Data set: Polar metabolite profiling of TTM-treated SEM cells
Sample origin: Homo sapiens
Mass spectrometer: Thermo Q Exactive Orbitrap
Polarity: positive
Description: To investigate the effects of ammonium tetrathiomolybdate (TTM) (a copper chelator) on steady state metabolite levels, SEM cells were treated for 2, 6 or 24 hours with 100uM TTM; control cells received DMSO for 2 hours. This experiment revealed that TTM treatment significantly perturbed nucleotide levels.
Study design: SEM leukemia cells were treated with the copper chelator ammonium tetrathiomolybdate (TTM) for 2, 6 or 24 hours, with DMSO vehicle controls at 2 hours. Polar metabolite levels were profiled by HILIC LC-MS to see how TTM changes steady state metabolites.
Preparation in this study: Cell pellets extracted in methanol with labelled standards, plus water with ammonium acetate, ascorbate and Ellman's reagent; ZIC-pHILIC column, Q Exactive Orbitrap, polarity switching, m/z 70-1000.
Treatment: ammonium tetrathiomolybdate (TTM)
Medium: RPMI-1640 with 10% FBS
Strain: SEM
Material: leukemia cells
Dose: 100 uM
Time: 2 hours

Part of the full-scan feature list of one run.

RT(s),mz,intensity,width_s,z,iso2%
650,195.030,1.5e5,12,-,-
650,510.148,1.5e5,30,-,-
650,379.135,1.5e5,36,-,-
650,353.119,1.5e5,35,-,-
650,344.119,1.4e5,6,-,-
650,458.094,1.3e5,10,-,-
650,432.137,1.2e5,6,-,-
651,300.072,4.1e5,61,-,-
651,746.100,3.1e5,15,-,-
651,153.066,2.8e5,46,-,-
651,265.056,1.9e5,9,-,-
651,125.024,1.8e5,19,-,-
651,331.066,1.7e5,90,-,-
651,363.104,1.7e5,78,-,-
651,361.077,1.5e5,92,-,-
651,144.139,1.4e5,203,-,-
651,372.114,1.4e5,36,-,-
651,181.061,1.2e5,16,-,-
652,357.094,3.7e5,22,-,-
652,454.121,2.7e5,67,-,-
652,201.040,2.7e5,13,-,-
652,241.033,1.6e5,14,-,-
652,399.104,1.4e5,34,-,-
652,140.035,1.4e5,76,-,-
652,174.077,1.3e5,8,-,-
652,416.141,1.3e5,9,-,-
653,295.066,8.9e5,14,-,-
653,228.051,8.7e5,22,-,-
653,336.093,8.4e5,89,-,-
653,422.037,8.4e5,16,-,-
653,141.019,7.8e5,12,-,-
653,231.050,6.3e5,16,-,-
653,348.093,6.2e5,80,-,-
653,305.049,5.9e5,14,-,-
653,378.104,5.4e5,63,-,-
653,185.045,5.4e5,19,-,-
653,231.062,3.6e5,28,-,-
653,416.083,3.2e5,27,-,-
653,402.104,3.1e5,66,-,-
653,260.038,3.1e5,12,-,-
653,203.056,2.8e5,27,-,-
653,737.996,2.7e5,15,-,-
653,417.065,2.6e5,29,-,-
653,432.115,2.2e5,45,-,-
653,285.072,2.2e5,37,-,-
653,339.104,2.2e5,30,-,-
653,359.109,2.1e5,128,-,-
653,198.096,2.1e5,30,-,-
653,238.056,2.0e5,13,-,-
653,438.066,1.9e5,21,-,-
653,349.076,1.9e5,85,-,-
653,134.118,1.9e5,35,-,-
653,171.029,1.7e5,10,-,-
653,156.030,1.6e5,58,-,-
653,139.039,1.6e5,21,-,-
653,428.083,1.6e5,77,-,-
653,472.131,1.4e5,55,-,-
653,444.114,1.3e5,15,-,-
653,229.082,1.3e5,9,-,-
653,429.115,1.3e5,12,-,-
653,137.024,1.2e5,8,-,-
653,359.061,1.2e5,14,-,-
654,366.104,8.7e5,70,-,-
654,265.104,6.4e5,16,-,-
654,161.056,6.3e5,27,-,-
654,330.083,5.9e5,61,-,-
654,398.073,5.8e5,20,-,-
654,260.077,5.7e5,89,-,-
654,354.104,5.1e5,80,-,-
654,250.056,4.8e5,14,-,-
654,461.142,4.6e5,20,-,-
654,231.012,4.6e5,17,-,-
654,438.126,4.5e5,87,-,-
654,360.094,4.2e5,88,-,-
654,304.067,4.0e5,52,-,-
654,420.115,3.8e5,79,-,-
654,384.115,3.7e5,71,-,-
654,218.066,3.3e5,96,-,-
654,204.051,3.3e5,19,-,-
654,300.093,3.2e5,13,-,-
654,337.125,2.7e5,37,-,-
654,323.109,2.6e5,61,-,-
654,312.072,2.6e5,49,-,-
654,433.110,2.6e5,21,-,-
654,344.110,2.6e5,16,-,-
654,328.067,2.2e5,86,-,-
654,448.110,2.2e5,79,-,-
654,301.067,2.2e5,17,-,-
654,496.132,2.1e5,81,-,-
654,259.045,2.1e5,27,-,-
654,155.034,2.1e5,15,-,-
654,452.141,2.0e5,89,-,-
654,387.104,1.9e5,82,-,-
654,235.093,1.9e5,24,-,-
654,414.104,1.8e5,74,-,-
654,220.046,1.8e5,23,-,-
654,377.120,1.5e5,88,-,-
654,567.064,1.5e5,13,-,-
654,173.056,1.4e5,31,-,-
654,442.099,1.3e5,36,-,-
